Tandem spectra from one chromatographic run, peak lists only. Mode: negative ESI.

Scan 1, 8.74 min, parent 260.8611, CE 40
peak_mz	relative abundance
129.0216	26.1
130.0174	100.0
131.0135	37.3
142.8923	16.7
142.9257	82.6
149.1457	19.5
158.0253	16.7
183.7954	16.7
218.0322	17.6
242.8506	25.1
260.8621	43.7

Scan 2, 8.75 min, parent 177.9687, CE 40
peak_mz	relative abundance
59.0140	100.0
90.9238	4.0
91.9319	3.5

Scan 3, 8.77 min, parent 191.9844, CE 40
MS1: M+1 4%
peak_mz	relative abundance
59.0140	100.0
107.9264	3.4

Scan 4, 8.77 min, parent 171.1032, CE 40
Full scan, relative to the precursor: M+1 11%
peak_mz	relative abundance
127.1130	7.6
171.1032	100.0

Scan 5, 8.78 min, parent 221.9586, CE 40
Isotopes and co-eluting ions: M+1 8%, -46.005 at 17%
peak_mz	relative abundance
51.0670	20.2
59.0141	100.0
88.9755	21.4
111.8802	20.6
139.8573	24.0
177.9668	30.5

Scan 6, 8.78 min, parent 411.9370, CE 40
peak_mz	relative abundance
59.0141	100.0
60.3350	31.3
78.6461	29.8
94.5531	30.8
100.4028	29.6
217.3911	28.8
235.9738	38.7
342.9323	29.5

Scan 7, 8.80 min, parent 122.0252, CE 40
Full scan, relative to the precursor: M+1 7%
peak_mz	relative abundance
50.9676	8.6
66.0352	54.1
94.0300	100.0
122.0253	94.5

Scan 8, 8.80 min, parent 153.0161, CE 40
peak_mz	relative abundance
69.0043	8.3
90.2103	8.8
106.3079	7.8
133.0096	100.0
153.0166	10.8

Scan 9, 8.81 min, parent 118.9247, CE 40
peak_mz	relative abundance
91.9169	1.1
99.9260	2.0
101.9243	6.7
101.9307	1.8
118.9247	100.0

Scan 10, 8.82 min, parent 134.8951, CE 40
peak_mz	relative abundance
99.9262	6.0
134.8951	100.0

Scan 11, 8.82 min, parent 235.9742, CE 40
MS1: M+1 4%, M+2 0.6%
peak_mz	relative abundance
59.0140	100.0
191.9845	7.7
208.9509	3.3
235.9739	4.9

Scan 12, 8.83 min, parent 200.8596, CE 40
peak_mz	relative abundance
59.0141	12.5
99.9262	100.0
100.9264	3.4
200.8598	65.2

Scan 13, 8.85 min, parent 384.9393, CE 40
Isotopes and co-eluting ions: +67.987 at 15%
peak_mz	relative abundance
59.0139	100.0
81.7352	25.2
130.3142	21.2
134.3356	26.0
312.4855	21.9
356.8949	22.6
378.0920	24.0

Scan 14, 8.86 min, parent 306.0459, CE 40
peak_mz	relative abundance
80.5210	52.5
84.6599	52.4
106.3148	51.2
121.2884	53.3
175.0200	74.1
302.2922	100.0

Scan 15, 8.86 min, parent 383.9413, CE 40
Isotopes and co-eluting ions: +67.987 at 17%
peak_mz	relative abundance
59.0141	100.0
185.9954	19.9
207.9791	23.2
235.9737	33.8

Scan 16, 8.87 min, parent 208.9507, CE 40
peak_mz	relative abundance
59.0140	80.6
86.0212	23.7
90.0712	23.3
107.9261	39.1
178.9112	100.0
208.9507	87.1

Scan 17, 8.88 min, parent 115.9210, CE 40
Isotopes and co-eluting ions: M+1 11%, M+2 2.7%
peak_mz	relative abundance
99.9261	39.8
100.9263	1.4
115.9210	100.0

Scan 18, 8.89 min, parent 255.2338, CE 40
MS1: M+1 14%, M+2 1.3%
peak_mz	relative abundance
255.1694	1.1
255.2337	100.0
255.3153	0.8

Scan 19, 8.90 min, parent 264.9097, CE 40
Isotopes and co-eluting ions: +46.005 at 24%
peak_mz	relative abundance
70.9447	20.1
129.9059	22.6
133.0100	68.0
142.9260	100.0
220.8484	26.5
220.9023	21.7
264.9117	98.4

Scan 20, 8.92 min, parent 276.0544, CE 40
peak_mz	relative abundance
82.8344	49.1
109.7448	46.6
114.1830	63.3
130.0176	100.0
131.0141	69.0

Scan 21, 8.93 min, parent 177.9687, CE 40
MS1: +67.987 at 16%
peak_mz	relative abundance
59.0140	100.0
90.9241	3.8
151.9532	3.7
177.9689	3.1

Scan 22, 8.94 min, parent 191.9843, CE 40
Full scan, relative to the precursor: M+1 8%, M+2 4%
peak_mz	relative abundance
59.0141	100.0
107.9271	4.1

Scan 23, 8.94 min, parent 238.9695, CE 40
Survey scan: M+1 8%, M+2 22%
peak_mz	relative abundance
59.0140	100.0
60.0175	3.5
61.0182	5.3
116.9287	35.1
142.9252	8.3
152.9326	4.5
176.8952	3.6
194.9067	19.8
195.9072	4.2
211.9461	4.1
220.9025	6.1
238.9706	5.7

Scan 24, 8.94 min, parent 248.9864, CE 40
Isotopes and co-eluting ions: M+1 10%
peak_mz	relative abundance
52.0264	15.0
55.0292	15.3
99.9262	60.9
115.9217	23.1
236.9863	85.9
248.9870	100.0

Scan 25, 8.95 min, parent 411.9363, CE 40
peak_mz	relative abundance
59.0140	100.0
172.1267	45.5
235.9740	82.5
293.3200	49.7
318.8782	50.9

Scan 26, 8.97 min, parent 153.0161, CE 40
peak_mz	relative abundance
56.3540	4.4
62.3554	4.4
62.5863	5.3
65.3237	4.1
67.9754	5.2
102.7803	5.1
106.5314	4.9
133.0097	100.0
153.0162	20.9

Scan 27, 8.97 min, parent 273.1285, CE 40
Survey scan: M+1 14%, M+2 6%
peak_mz	relative abundance
54.2951	90.2
63.7966	85.9
89.8477	89.5
201.4344	83.8
231.3979	93.7
255.7851	100.0

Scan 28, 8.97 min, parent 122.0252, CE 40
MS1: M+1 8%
peak_mz	relative abundance
66.0352	50.0
75.9597	8.8
94.0302	100.0
122.0253	91.5

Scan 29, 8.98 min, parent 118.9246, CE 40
peak_mz	relative abundance
99.9257	2.0
101.9245	7.6
101.9311	1.0
118.9247	100.0

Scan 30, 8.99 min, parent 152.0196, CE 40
peak_mz	relative abundance
55.8643	7.0
132.0133	100.0
133.0097	44.5
134.5699	8.9
152.0195	17.6

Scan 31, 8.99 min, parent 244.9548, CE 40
peak_mz	relative abundance
50.3018	6.8
59.7345	4.3
79.5471	4.7
81.6040	4.3
81.6102	4.6
142.9253	100.0
143.9253	6.6
244.9551	44.9

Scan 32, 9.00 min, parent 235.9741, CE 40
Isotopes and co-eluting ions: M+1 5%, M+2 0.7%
peak_mz	relative abundance
59.0140	100.0
191.9845	7.6
235.9742	5.1

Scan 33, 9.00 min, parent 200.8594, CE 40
peak_mz	relative abundance
59.0140	10.3
99.9261	100.0
100.9262	3.5
200.8596	73.8

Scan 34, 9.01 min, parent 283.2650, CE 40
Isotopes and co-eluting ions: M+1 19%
peak_mz	relative abundance
70.8154	1.1
283.2649	100.0

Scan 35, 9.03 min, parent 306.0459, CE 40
peak_mz	relative abundance
65.6408	94.0
69.6999	89.7
69.9455	82.2
77.6888	100.0
80.1755	84.3
169.3979	93.9
172.9655	98.8
208.1615	89.9
210.4092	97.5

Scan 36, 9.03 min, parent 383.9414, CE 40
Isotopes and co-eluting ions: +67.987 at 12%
peak_mz	relative abundance
50.4159	21.2
59.0140	100.0
68.6754	19.2
70.2506	18.0
72.2698	21.9
109.2676	20.8
112.4322	21.0
121.9575	20.9
235.9742	59.3

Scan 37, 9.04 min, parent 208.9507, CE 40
peak_mz	relative abundance
59.0137	26.4
107.9268	43.6
178.9117	100.0
208.9510	59.9

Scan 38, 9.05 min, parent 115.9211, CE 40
peak_mz	relative abundance
99.9261	40.5
100.9264	1.3
115.9210	100.0

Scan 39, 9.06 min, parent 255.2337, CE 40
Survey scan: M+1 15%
peak_mz	relative abundance
255.1535	0.9
255.2337	100.0
255.2978	1.4

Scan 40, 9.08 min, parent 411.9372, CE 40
peak_mz	relative abundance
59.0139	100.0
76.9663	40.2
99.9261	37.5
235.9745	76.4
322.3693	48.1

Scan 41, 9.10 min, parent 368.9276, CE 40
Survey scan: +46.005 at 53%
peak_mz	relative abundance
54.7874	18.2
59.0141	100.0
80.3182	16.9
90.2036	17.1
109.1295	18.4
234.9769	27.5

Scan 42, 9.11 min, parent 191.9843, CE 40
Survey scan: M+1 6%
peak_mz	relative abundance
59.0140	100.0
107.9266	6.0

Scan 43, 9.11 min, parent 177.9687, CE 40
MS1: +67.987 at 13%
peak_mz	relative abundance
59.0140	100.0
90.9242	3.9

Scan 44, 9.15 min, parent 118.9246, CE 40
peak_mz	relative abundance
99.9261	2.0
101.9243	6.1
101.9310	1.5
118.9247	100.0

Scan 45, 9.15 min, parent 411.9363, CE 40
peak_mz	relative abundance
59.0139	100.0
63.0840	39.9
130.9534	36.8
160.0346	40.2
235.9729	52.5
244.1011	44.4

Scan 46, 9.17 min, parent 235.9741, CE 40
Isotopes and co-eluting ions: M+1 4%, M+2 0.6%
peak_mz	relative abundance
59.0140	100.0
191.9847	7.8
235.9742	4.8

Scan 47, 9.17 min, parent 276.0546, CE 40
peak_mz	relative abundance
130.0174	64.8
131.0152	88.2
172.9415	62.9
196.2386	59.7
226.7403	65.3
276.0544	100.0

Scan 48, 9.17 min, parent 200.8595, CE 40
peak_mz	relative abundance
59.0141	12.3
99.9261	100.0
100.9262	3.4
200.8596	71.7

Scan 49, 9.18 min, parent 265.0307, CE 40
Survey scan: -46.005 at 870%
peak_mz	relative abundance
119.0939	31.6
130.9951	29.7
133.0096	83.2
142.9254	100.0
159.0280	29.1
177.1838	31.5
212.9684	32.5
265.0309	38.5

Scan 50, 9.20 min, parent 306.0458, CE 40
peak_mz	relative abundance
147.8136	68.3
174.0257	87.3
175.0218	100.0
202.8992	67.5
276.7017	67.2
302.3033	82.8

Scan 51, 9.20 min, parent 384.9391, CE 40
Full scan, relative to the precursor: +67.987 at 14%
peak_mz	relative abundance
59.0141	100.0
71.8285	19.2
78.7750	19.9
106.3835	19.4
146.2393	20.7
181.8373	19.5

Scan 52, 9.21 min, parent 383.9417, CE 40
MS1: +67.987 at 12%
peak_mz	relative abundance
59.0140	100.0
91.9341	19.0
235.9732	29.0
325.1966	15.1
358.0734	17.6

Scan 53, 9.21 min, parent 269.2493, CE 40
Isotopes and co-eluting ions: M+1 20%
peak_mz	relative abundance
63.5406	11.1
269.2496	100.0

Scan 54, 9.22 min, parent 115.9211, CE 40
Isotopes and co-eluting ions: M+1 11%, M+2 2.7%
peak_mz	relative abundance
99.9261	39.5
100.9264	1.2
115.9210	100.0

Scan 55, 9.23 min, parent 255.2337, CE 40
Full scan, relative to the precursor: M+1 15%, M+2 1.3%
peak_mz	relative abundance
63.8078	1.0
255.2337	100.0

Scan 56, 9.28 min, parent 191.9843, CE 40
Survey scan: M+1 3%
peak_mz	relative abundance
59.0140	100.0
107.9268	6.5
172.9438	3.7

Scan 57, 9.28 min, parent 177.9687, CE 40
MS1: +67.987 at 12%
peak_mz	relative abundance
59.0140	100.0
90.9234	4.8
150.9348	3.5

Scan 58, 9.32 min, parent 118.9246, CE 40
peak_mz	relative abundance
56.0756	0.8
99.9261	2.2
101.9243	8.3
101.9307	1.5
118.9247	100.0

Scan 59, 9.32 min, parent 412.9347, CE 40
peak_mz	relative abundance
59.0140	100.0
126.8929	68.8
211.1651	81.5
302.2936	80.3

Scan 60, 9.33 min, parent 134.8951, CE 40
peak_mz	relative abundance
72.0957	0.7
84.9763	0.7
99.9261	6.5
117.9184	1.1
134.8951	100.0

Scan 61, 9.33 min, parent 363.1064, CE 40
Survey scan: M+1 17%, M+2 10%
peak_mz	relative abundance
77.9174	28.9
80.9655	47.1
90.9465	35.1
114.9876	29.0
192.8973	29.4
255.9372	29.1
276.0732	100.0
363.1067	78.1

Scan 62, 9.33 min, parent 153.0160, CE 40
peak_mz	relative abundance
56.2338	6.9
68.3668	7.4
94.0542	7.1
116.6010	8.0
133.0099	100.0
153.0169	22.2

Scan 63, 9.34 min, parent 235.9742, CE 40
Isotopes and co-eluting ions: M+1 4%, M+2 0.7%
peak_mz	relative abundance
59.0140	100.0
191.9845	8.3
235.9741	5.4

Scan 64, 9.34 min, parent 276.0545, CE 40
peak_mz	relative abundance
74.1581	74.6
91.3948	87.9
99.5967	77.2
101.1267	72.0
130.0173	100.0
131.0139	88.9

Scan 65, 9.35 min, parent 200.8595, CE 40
peak_mz	relative abundance
59.0141	11.6
99.9261	100.0
100.9262	3.8
200.8597	68.7

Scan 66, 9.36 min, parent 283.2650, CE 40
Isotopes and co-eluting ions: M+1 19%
peak_mz	relative abundance
70.8154	1.1
283.2649	100.0

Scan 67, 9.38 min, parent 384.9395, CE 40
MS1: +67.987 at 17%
peak_mz	relative abundance
59.0142	100.0
62.9428	19.3
101.1397	28.2
144.1183	17.4
207.9814	25.7
235.9755	20.5
302.2749	20.0

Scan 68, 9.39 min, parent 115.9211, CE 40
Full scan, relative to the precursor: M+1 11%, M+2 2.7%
peak_mz	relative abundance
99.9261	40.1
100.9263	1.2
115.9210	100.0

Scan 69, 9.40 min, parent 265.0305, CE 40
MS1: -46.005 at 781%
peak_mz	relative abundance
131.0137	33.7
133.0098	88.9
142.9254	100.0
221.0239	30.6
265.0303	47.7

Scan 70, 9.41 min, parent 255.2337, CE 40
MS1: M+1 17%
peak_mz	relative abundance
255.1695	0.9
255.2338	100.0
255.3140	1.0

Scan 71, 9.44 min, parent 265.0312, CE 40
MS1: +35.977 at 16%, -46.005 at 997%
peak_mz	relative abundance
54.0404	19.3
71.0904	20.4
112.9561	20.5
133.0101	100.0
142.9253	91.8

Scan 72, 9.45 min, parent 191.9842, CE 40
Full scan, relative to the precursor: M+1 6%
peak_mz	relative abundance
59.0140	100.0
107.9269	6.6

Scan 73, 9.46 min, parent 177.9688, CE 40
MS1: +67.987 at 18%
peak_mz	relative abundance
59.0140	100.0
90.9240	3.2
91.9318	3.4

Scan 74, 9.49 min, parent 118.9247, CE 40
peak_mz	relative abundance
61.9919	0.8
99.9260	2.2
101.9244	7.8
118.9247	100.0

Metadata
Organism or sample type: Mus musculus
Mass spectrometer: Thermo Q Exactive HF hybrid Orbitrap
Material: anterior cingulate cortex
Genotype: Shank3b knockout
This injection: treatment: KO; sample source: Anterior Cingulate Cortex; chromatography: Reversed phase; Thermo Hypersil GOLD aQ (100 x 2.1mm,1.9um)
Dataset: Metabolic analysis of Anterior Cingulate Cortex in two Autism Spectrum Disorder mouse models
